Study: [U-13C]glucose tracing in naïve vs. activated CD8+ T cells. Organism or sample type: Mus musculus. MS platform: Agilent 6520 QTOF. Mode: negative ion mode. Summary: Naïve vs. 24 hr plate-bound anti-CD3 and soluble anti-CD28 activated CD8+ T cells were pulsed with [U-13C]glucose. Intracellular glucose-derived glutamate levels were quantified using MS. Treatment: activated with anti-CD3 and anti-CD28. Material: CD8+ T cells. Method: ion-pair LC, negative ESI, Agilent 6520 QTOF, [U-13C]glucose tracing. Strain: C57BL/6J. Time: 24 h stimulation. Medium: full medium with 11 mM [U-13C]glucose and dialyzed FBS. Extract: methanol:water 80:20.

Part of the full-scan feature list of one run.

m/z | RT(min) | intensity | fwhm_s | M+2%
445.019 | 3.53 | 1.6e3 | 2 | -
337.010 | 3.54 | 2.5e3 | 6 | -
150.028 | 3.54 | 4.9e3 | 1 | -
329.006 | 3.54 | 2.0e3 | 10 | -
229.002 | 3.54 | 1.8e3 | 2 | -
283.009 | 3.54 | 1.8e3 | 23 | -
251.006 | 3.54 | 1.7e3 | 14 | -
443.018 | 3.54 | 1.7e3 | 16 | -
135.971 | 3.54 | 1.6e3 | 13 | -
527.027 | 3.54 | 1.4e3 | 13 | -
191.012 | 3.54 | 1.3e3 | 2 | -
287.005 | 3.54 | 2.4e3 | 20 | -
187.047 | 3.54 | 2.3e3 | 10 | -
315.010 | 3.54 | 1.9e3 | 3 | -
313.011 | 3.54 | 1.8e3 | 17 | -
223.007 | 3.54 | 1.7e3 | 2 | -
212.993 | 3.54 | 1.6e3 | 2 | -
483.024 | 3.54 | 1.6e3 | 32 | -
543.022 | 3.54 | 1.2e3 | 2 | -
381.011 | 3.55 | 2.5e3 | 5 | -
405.018 | 3.55 | 2.3e3 | 35 | -
363.017 | 3.55 | 2.1e3 | 1 | -
397.014 | 3.55 | 1.9e3 | 8 | -
303.009 | 3.55 | 1.9e3 | 3 | -
239.003 | 3.55 | 1.8e3 | 9 | -
487.022 | 3.55 | 1.8e3 | 28 | -
531.013 | 3.55 | 1.7e3 | 18 | -
189.033 | 3.55 | 1.6e3 | 4 | -
509.031 | 3.55 | 1.6e3 | 8 | -
467.020 | 3.55 | 1.6e3 | 2 | -
427.020 | 3.55 | 1.6e3 | 11 | -
539.026 | 3.55 | 1.3e3 | 10 | -
164.013 | 3.55 | 1.2e3 | 11 | -
261.004 | 3.55 | 1.2e3 | 2 | -
357.007 | 3.55 | 2.4e3 | 97 | -
333.013 | 3.55 | 2.1e3 | 27 | -
445.022 | 3.55 | 2.1e3 | 6 | -
115.920 | 3.55 | 2.0e3 | 22 | -
231.001 | 3.55 | 1.9e3 | 4 | -
345.011 | 3.55 | 1.9e3 | 2 | -
395.013 | 3.55 | 1.9e3 | 2 | -
170.996 | 3.55 | 1.7e3 | 15 | -
463.021 | 3.55 | 1.7e3 | 5 | -
377.016 | 3.55 | 1.7e3 | 3 | -
477.031 | 3.55 | 1.7e3 | 2 | -
411.013 | 3.55 | 1.6e3 | 2 | -
595.024 | 3.55 | 1.2e3 | 6 | -
291.009 | 3.56 | 3.3e3 | 49 | -
299.016 | 3.56 | 2.5e3 | 6 | -
104.033 | 3.56 | 2.4e3 | 20 | -
367.014 | 3.56 | 2.4e3 | 4 | -
391.011 | 3.56 | 2.2e3 | 2 | -
305.010 | 3.56 | 2.2e3 | 8 | -
165.015 | 3.56 | 2.1e3 | 12 | -
242.996 | 3.56 | 1.7e3 | 17 | -
159.007 | 3.56 | 1.4e3 | 2 | -
175.003 | 3.56 | 1.3e3 | 4 | -
541.026 | 3.56 | 1.2e3 | 3 | -
209.006 | 3.56 | 3.4e3 | 36 | -
281.008 | 3.56 | 2.1e3 | 6 | -
275.000 | 3.56 | 1.9e3 | 20 | -
387.018 | 3.56 | 1.9e3 | 7 | -
583.033 | 3.56 | 1.4e3 | 3 | -
273.016 | 3.56 | 2.4e3 | 7 | -
327.009 | 3.56 | 2.0e3 | 12 | -
435.016 | 3.56 | 1.9e3 | 15 | -
451.020 | 3.56 | 1.9e3 | 12 | -
523.024 | 3.56 | 1.4e3 | 10 | -
191.006 | 3.56 | 1.3e3 | 1 | -
355.014 | 3.57 | 2.6e3 | 27 | -
353.011 | 3.57 | 1.8e3 | 8 | -
389.014 | 3.57 | 1.7e3 | 27 | -
427.028 | 3.57 | 1.7e3 | 2 | -
555.028 | 3.57 | 1.4e3 | 14 | -
491.027 | 3.57 | 1.3e3 | 3 | -
301.010 | 3.57 | 2.3e3 | 10 | -
403.016 | 3.57 | 1.7e3 | 6 | -
205.005 | 3.57 | 1.4e3 | 6 | -
293.006 | 3.58 | 1.4e3 | 10 | -
102.027 | 3.58 | 3.8e3 | 22 | -
269.002 | 3.58 | 2.7e3 | 21 | -
143.033 | 3.58 | 2.1e3 | 7 | -
511.024 | 3.58 | 1.6e3 | 11 | -
311.011 | 3.58 | 1.5e3 | 5 | -
186.996 | 3.58 | 1.3e3 | 15 | -
118.992 | 3.58 | 3.6e3 | 9 | -
383.017 | 3.58 | 2.2e3 | 17 | -
365.016 | 3.58 | 1.7e3 | 11 | -
525.026 | 3.58 | 1.3e3 | 16 | -
150.027 | 3.59 | 4.6e3 | 7 | -
146.018 | 3.59 | 3.2e3 | 14 | -
395.016 | 3.59 | 2.0e3 | 2 | -
263.009 | 3.59 | 1.6e3 | 4 | -
451.026 | 3.59 | 1.5e3 | 3 | -
493.028 | 3.59 | 1.4e3 | 2 | -
162.994 | 3.59 | 3.6e3 | 18 | -
223.001 | 3.59 | 2.2e3 | 5 | -
247.005 | 3.59 | 2.2e3 | 10 | -
220.999 | 3.59 | 1.9e3 | 15 | -
237.005 | 3.59 | 1.5e3 | 1 | -
559.028 | 3.59 | 1.3e3 | 3 | -
248.993 | 3.60 | 2.9e3 | 3 | -
117.005 | 3.60 | 2.8e3 | 11 | -
369.013 | 3.60 | 2.2e3 | 17 | -
253.001 | 3.60 | 2.2e3 | 12 | -
391.014 | 3.60 | 2.1e3 | 6 | -
415.020 | 3.60 | 1.9e3 | 9 | -
411.020 | 3.60 | 1.5e3 | 2 | -
261.014 | 3.60 | 1.3e3 | 5 | -
471.024 | 3.60 | 1.7e3 | 11 | -
271.005 | 3.60 | 1.6e3 | 11 | -
535.023 | 3.60 | 1.2e3 | 5 | -
134.963 | 3.60 | 2.6e3 | 8 | -
363.022 | 3.60 | 2.2e3 | 12 | -
429.016 | 3.60 | 1.7e3 | 4 | -
255.007 | 3.60 | 1.6e3 | 6 | -
239.000 | 3.60 | 1.4e3 | 2 | -
401.016 | 3.61 | 2.1e3 | 26 | -
343.008 | 3.61 | 1.8e3 | 2 | -
313.017 | 3.61 | 1.6e3 | 3 | -
533.029 | 3.61 | 1.6e3 | 20 | -
407.020 | 3.61 | 1.5e3 | 3 | -
577.034 | 3.61 | 1.3e3 | 11 | -
335.007 | 3.61 | 2.6e3 | 29 | -
253.003 | 3.61 | 1.9e3 | 1 | -
134.894 | 3.61 | 1.8e3 | 18 | -
281.011 | 3.61 | 1.8e3 | 2 | -
475.021 | 3.61 | 1.7e3 | 36 | -
293.182 | 3.61 | 1.4e3 | 6 | -
569.030 | 3.61 | 1.3e3 | 7 | -
233.009 | 3.61 | 1.2e3 | 2 | -
581.017 | 3.62 | 1.6e3 | 3 | -
517.025 | 3.62 | 1.5e3 | 15 | -
248.997 | 3.62 | 2.8e3 | 2 | -
146.021 | 3.62 | 2.4e3 | 2 | -
231.010 | 3.62 | 2.0e3 | 3 | -
347.014 | 3.62 | 1.8e3 | 8 | -
587.031 | 3.62 | 1.2e3 | 11 | -
132.923 | 3.63 | 2.0e3 | 24 | -
527.031 | 3.63 | 1.6e3 | 31 | -
543.027 | 3.63 | 1.4e3 | 5 | -
265.150 | 3.63 | 2.9e3 | 4 | -
230.054 | 3.63 | 2.1e3 | 14 | -
345.013 | 3.63 | 1.9e3 | 5 | -
263.015 | 3.63 | 1.8e3 | 1 | -
247.008 | 3.63 | 1.7e3 | 3 | -
465.024 | 3.63 | 1.7e3 | 37 | -
447.025 | 3.63 | 1.7e3 | 5 | -
537.029 | 3.63 | 1.5e3 | 31 | -
519.025 | 3.63 | 1.5e3 | 25 | -
205.016 | 3.63 | 1.3e3 | 1 | -
296.996 | 3.64 | 3.3e3 | 3 | -
441.019 | 3.64 | 1.9e3 | 28 | -
311.010 | 3.64 | 1.7e3 | 1 | -
523.026 | 3.64 | 1.4e3 | 19 | -
555.030 | 3.64 | 1.4e3 | 27 | -
301.014 | 3.64 | 2.3e3 | 6 | -
279.060 | 3.64 | 2.3e3 | 24 | -
495.027 | 3.64 | 2.1e3 | 19 | -
469.020 | 3.64 | 2.0e3 | 3 | -
251.008 | 3.64 | 1.7e3 | 11 | -
491.025 | 3.64 | 1.7e3 | 29 | -
275.005 | 3.64 | 1.6e3 | 4 | -
549.025 | 3.64 | 1.4e3 | 8 | -
503.026 | 3.64 | 1.2e3 | 13 | -
385.011 | 3.64 | 1.8e3 | 49 | -
223.005 | 3.64 | 1.8e3 | 1 | -
453.020 | 3.64 | 1.6e3 | 13 | -
479.025 | 3.64 | 1.5e3 | 35 | -
525.033 | 3.64 | 1.4e3 | 2 | -
360.176 | 3.64 | 1.3e3 | 5 | -
521.024 | 3.64 | 1.2e3 | 2 | -
341.009 | 3.65 | 2.8e3 | 30 | -
377.016 | 3.65 | 1.9e3 | 8 | -
237.003 | 3.65 | 1.8e3 | 2 | -
365.017 | 3.65 | 1.8e3 | 18 | -
493.024 | 3.65 | 1.7e3 | 44 | -
379.010 | 3.65 | 2.0e3 | 7 | -
303.011 | 3.65 | 2.0e3 | 3 | -
513.027 | 3.65 | 1.8e3 | 41 | -
511.027 | 3.65 | 1.4e3 | 3 | -
497.030 | 3.65 | 1.4e3 | 4 | -
463.026 | 3.66 | 2.2e3 | 34 | -
387.019 | 3.66 | 2.1e3 | 23 | -
182.995 | 3.66 | 1.9e3 | 8 | -
467.017 | 3.66 | 1.8e3 | 22 | -
429.021 | 3.66 | 1.8e3 | 6 | -
457.020 | 3.66 | 1.8e3 | 10 | -
497.026 | 3.66 | 1.5e3 | 8 | -
168.998 | 3.66 | 1.3e3 | 3 | -
573.034 | 3.66 | 1.2e3 | 14 | -
589.035 | 3.66 | 1.2e3 | 35 | -
393.014 | 3.66 | 2.0e3 | 11 | -
180.996 | 3.66 | 1.9e3 | 4 | -
447.017 | 3.66 | 1.6e3 | 2 | -
545.029 | 3.66 | 1.6e3 | 30 | -
258.083 | 3.66 | 1.2e3 | 3 | -
575.030 | 3.66 | 1.2e3 | 36 | -
249.006 | 3.67 | 3.3e3 | 3 | -
217.018 | 3.67 | 2.5e3 | 3 | -
485.020 | 3.67 | 1.4e3 | 9 | -
557.027 | 3.67 | 1.3e3 | 2 | -
317.011 | 3.67 | 3.4e3 | 37 | -
397.019 | 3.67 | 1.7e3 | 5 | -
213.002 | 3.67 | 1.6e3 | 6 | -
133.009 | 3.67 | 1.5e3 | 5 | -
433.028 | 3.67 | 1.5e3 | 2 | -
116.928 | 3.67 | 1.2e3 | 26 | -
485.026 | 3.67 | 1.2e3 | 2 | -
331.016 | 3.67 | 2.6e3 | 21 | -
445.024 | 3.67 | 2.3e3 | 21 | -
473.022 | 3.67 | 2.0e3 | 19 | -
511.027 | 3.67 | 1.5e3 | 13 | -
559.033 | 3.67 | 1.4e3 | 9 | -
539.030 | 3.67 | 1.4e3 | 19 | -
244.997 | 3.68 | 3.1e3 | 10 | -
146.019 | 3.68 | 2.9e3 | 8 | -
329.010 | 3.68 | 2.2e3 | 12 | -
257.008 | 3.68 | 1.7e3 | 6 | -
407.012 | 3.68 | 1.7e3 | 44 | -
489.025 | 3.68 | 1.6e3 | 14 | -
299.018 | 3.68 | 2.9e3 | 28 | -
273.014 | 3.68 | 2.3e3 | 8 | -
449.018 | 3.68 | 2.3e3 | 29 | -
419.019 | 3.68 | 2.1e3 | 29 | -
281.016 | 3.68 | 2.1e3 | 5 | -
421.019 | 3.68 | 1.7e3 | 20 | -
345.019 | 3.68 | 1.6e3 | 9 | -
461.021 | 3.68 | 1.6e3 | 20 | -
159.033 | 3.68 | 1.5e3 | 4 | -
565.036 | 3.68 | 1.3e3 | 4 | -
134.052 | 3.68 | 1.2e3 | 9 | -
431.018 | 3.69 | 2.7e3 | 41 | -
395.018 | 3.69 | 2.1e3 | 10 | -
237.006 | 3.69 | 2.1e3 | 3 | -
311.014 | 3.69 | 1.8e3 | 6 | -
499.022 | 3.69 | 1.7e3 | 42 | -
221.002 | 3.69 | 1.5e3 | 3 | -
521.023 | 3.69 | 1.3e3 | 3 | -
553.028 | 3.69 | 1.2e3 | 21 | -
219.001 | 3.69 | 2.1e3 | 6 | -
411.016 | 3.69 | 1.8e3 | 5 | -
263.015 | 3.69 | 1.5e3 | 4 | -
515.027 | 3.69 | 1.5e3 | 23 | -
551.028 | 3.69 | 1.4e3 | 5 | -
212.999 | 3.69 | 1.3e3 | 4 | -
239.003 | 3.69 | 1.2e3 | 3 | -
517.030 | 3.69 | 1.2e3 | 3 | -
285.005 | 3.69 | 3.8e3 | 35 | -
295.019 | 3.69 | 2.0e3 | 9 | -
435.019 | 3.69 | 1.8e3 | 7 | -
393.018 | 3.69 | 1.7e3 | 2 | -
403.016 | 3.69 | 1.6e3 | 22 | -
471.019 | 3.69 | 1.5e3 | 4 | -
267.012 | 3.70 | 4.4e3 | 31 | -
249.001 | 3.70 | 2.6e3 | 2 | -
303.009 | 3.70 | 1.6e3 | 2 | -
509.027 | 3.70 | 1.5e3 | 4 | -
191.011 | 3.70 | 1.4e3 | 8 | -
613.033 | 3.70 | 1.2e3 | 23 | -
293.012 | 3.70 | 1.2e3 | 1 | -
229.006 | 3.70 | 1.7e3 | 10 | -
529.027 | 3.70 | 1.4e3 | 27 | -
413.023 | 3.71 | 2.2e3 | 19 | -
305.015 | 3.71 | 2.0e3 | 9 | -
289.012 | 3.71 | 1.9e3 | 18 | -
427.026 | 3.71 | 1.7e3 | 5 | -
247.005 | 3.71 | 1.7e3 | 8 | -
443.022 | 3.71 | 1.6e3 | 19 | -
255.010 | 3.71 | 1.5e3 | 4 | -
507.025 | 3.71 | 1.4e3 | 43 | -
565.033 | 3.71 | 1.3e3 | 2 | -
153.001 | 3.71 | 2.4e3 | 2 | -
257.006 | 3.71 | 1.5e3 | 10 | -
271.011 | 3.71 | 1.5e3 | 3 | -
261.016 | 3.71 | 1.3e3 | 3 | -
234.075 | 3.71 | 1.2e3 | 4 | -
579.029 | 3.71 | 1.2e3 | 5 | -
243.001 | 3.71 | 1.4e3 | 13 | -
173.026 | 3.71 | 1.3e3 | 4 | -
571.031 | 3.71 | 1.3e3 | 13 | -
279.059 | 3.72 | 1.8e3 | 4 | -
219.005 | 3.72 | 1.8e3 | 7 | -
360.166 | 3.72 | 1.4e3 | 2 | -
117.006 | 3.73 | 3.8e3 | 20 | -
220.999 | 3.73 | 1.8e3 | 7 | -
415.020 | 3.73 | 1.6e3 | 22 | -
453.017 | 3.73 | 1.4e3 | 5 | -
521.031 | 3.73 | 1.3e3 | 2 | -
89.005 | 3.73 | 3.1e3 | 24 | -
131.038 | 3.73 | 2.0e3 | 6 | -
351.017 | 3.73 | 2.0e3 | 4 | -
429.020 | 3.73 | 1.6e3 | 19 | -
223.006 | 3.73 | 1.5e3 | 4 | -
151.042 | 3.73 | 1.3e3 | 4 | -
249.006 | 3.73 | 2.9e3 | 2 | -
481.018 | 3.73 | 2.2e3 | 15 | -
131.035 | 3.73 | 1.9e3 | 4 | -
230.057 | 3.73 | 1.8e3 | 3 | -
181.000 | 3.73 | 1.6e3 | 2 | -
541.030 | 3.73 | 1.4e3 | 17 | -
300.056 | 3.73 | 1.2e3 | 8 | -
207.010 | 3.73 | 1.2e3 | 5 | -
254.082 | 3.74 | 2.2e3 | 10 | -
281.012 | 3.74 | 1.8e3 | 4 | -
461.019 | 3.74 | 1.4e3 | 2 | -
547.029 | 3.74 | 1.3e3 | 28 | -
203.001 | 3.74 | 2.8e3 | 15 | -
162.998 | 3.74 | 2.2e3 | 6 | -
379.014 | 3.74 | 2.0e3 | 6 | -
531.018 | 3.74 | 1.9e3 | 13 | -
397.015 | 3.74 | 1.7e3 | 6 | -
203.053 | 3.74 | 1.7e3 | 8 | -
563.029 | 3.74 | 1.6e3 | 24 | -
309.004 | 3.75 | 2.4e3 | 3 | -
435.015 | 3.75 | 1.6e3 | 11 | -
353.010 | 3.75 | 1.6e3 | 1 | -
205.017 | 3.75 | 1.5e3 | 6 | -
319.134 | 3.75 | 1.4e3 | 11 | -
293.006 | 3.75 | 1.3e3 | 12 | -
423.017 | 3.75 | 2.1e3 | 23 | -
519.028 | 3.75 | 1.5e3 | 11 | -
595.032 | 3.75 | 1.3e3 | 18 | -
485.030 | 3.75 | 1.3e3 | 2 | -
381.019 | 3.75 | 2.8e3 | 18 | -
301.013 | 3.75 | 1.9e3 | 6 | -
409.019 | 3.75 | 1.7e3 | 8 | -
225.006 | 3.75 | 1.6e3 | 1 | -
445.030 | 3.76 | 1.9e3 | 3 | -
477.034 | 3.76 | 1.8e3 | 3 | -
244.102 | 3.76 | 1.5e3 | 11 | -
151.039 | 3.76 | 1.4e3 | 2 | -
271.010 | 3.76 | 1.4e3 | 2 | -
185.008 | 3.76 | 3.5e3 | 15 | -
399.017 | 3.76 | 2.6e3 | 37 | -
371.013 | 3.76 | 1.4e3 | 1 | -
377.017 | 3.76 | 1.4e3 | 1 | -
561.031 | 3.76 | 1.3e3 | 9 | -
427.029 | 3.77 | 1.6e3 | 6 | -
535.029 | 3.77 | 1.3e3 | 14 | -
335.004 | 3.77 | 2.3e3 | 2 | -
309.008 | 3.77 | 2.1e3 | 2 | -
360.162 | 3.77 | 1.6e3 | 4 | -
439.022 | 3.77 | 1.6e3 | 13 | -
415.025 | 3.77 | 1.5e3 | 3 | -
271.005 | 3.77 | 1.4e3 | 5 | -
497.022 | 3.77 | 1.3e3 | 2 | -
153.002 | 3.78 | 3.9e3 | 10 | -
311.021 | 3.78 | 2.4e3 | 8 | -
329.014 | 3.78 | 1.6e3 | 2 | -
315.003 | 3.78 | 1.5e3 | 3 | -
374.131 | 3.78 | 1.4e3 | 8 | -
571.032 | 3.78 | 1.3e3 | 8 | -
437.017 | 3.78 | 1.9e3 | 5 | -
509.029 | 3.78 | 1.5e3 | 15 | -
425.018 | 3.78 | 1.5e3 | 6 | -
581.013 | 3.78 | 1.4e3 | 17 | -
182.997 | 3.78 | 1.4e3 | 2 | -
343.008 | 3.79 | 1.7e3 | 2 | -
165.013 | 3.79 | 1.5e3 | 4 | -
429.021 | 3.79 | 1.5e3 | 3 | -
471.026 | 3.79 | 1.4e3 | 5 | -
485.023 | 3.79 | 1.2e3 | 8 | -
423.014 | 3.79 | 1.9e3 | 2 | -
281.100 | 3.79 | 1.3e3 | 4 | -
255.013 | 3.79 | 1.2e3 | 5 | -
114.994 | 3.80 | 3.6e3 | 37 | -
337.017 | 3.80 | 1.7e3 | 12 | -
477.028 | 3.80 | 1.7e3 | 38 | -
281.012 | 3.80 | 1.6e3 | 5 | -
283.012 | 3.80 | 1.5e3 | 2 | -
559.033 | 3.80 | 1.4e3 | 13 | -
461.025 | 3.80 | 1.3e3 | 3 | -
213.001 | 3.80 | 1.3e3 | 4 | -
609.036 | 3.80 | 1.3e3 | 21 | -
371.017 | 3.80 | 1.3e3 | 5 | -
341.206 | 3.80 | 1.5e3 | 5 | -
363.022 | 3.80 | 1.9e3 | 5 | -
187.035 | 3.80 | 1.5e3 | 2 | -
567.028 | 3.80 | 1.3e3 | 23 | -
521.029 | 3.80 | 1.2e3 | 5 | -
131.040 | 3.81 | 1.9e3 | 2 | -
343.014 | 3.81 | 1.8e3 | 2 | -
345.015 | 3.81 | 1.6e3 | 2 | -
353.011 | 3.81 | 1.3e3 | 4 | -
150.999 | 3.81 | 1.2e3 | 11 | -
367.012 | 3.81 | 2.7e3 | 35 | -
355.016 | 3.81 | 2.7e3 | 21 | -
401.018 | 3.81 | 1.8e3 | 8 | -
219.000 | 3.81 | 1.7e3 | 2 | -
505.023 | 3.81 | 1.5e3 | 3 | -
323.012 | 3.82 | 2.2e3 | 9 | -
180.998 | 3.82 | 1.6e3 | 3 | -
471.018 | 3.82 | 1.5e3 | 1 | -
225.003 | 3.82 | 1.8e3 | 7 | -
433.022 | 3.82 | 1.4e3 | 3 | -
395.018 | 3.82 | 1.6e3 | 3 | -
577.032 | 3.82 | 1.2e3 | 4 | -
131.037 | 3.83 | 1.8e3 | 1 | -
411.017 | 3.83 | 1.6e3 | 9 | -
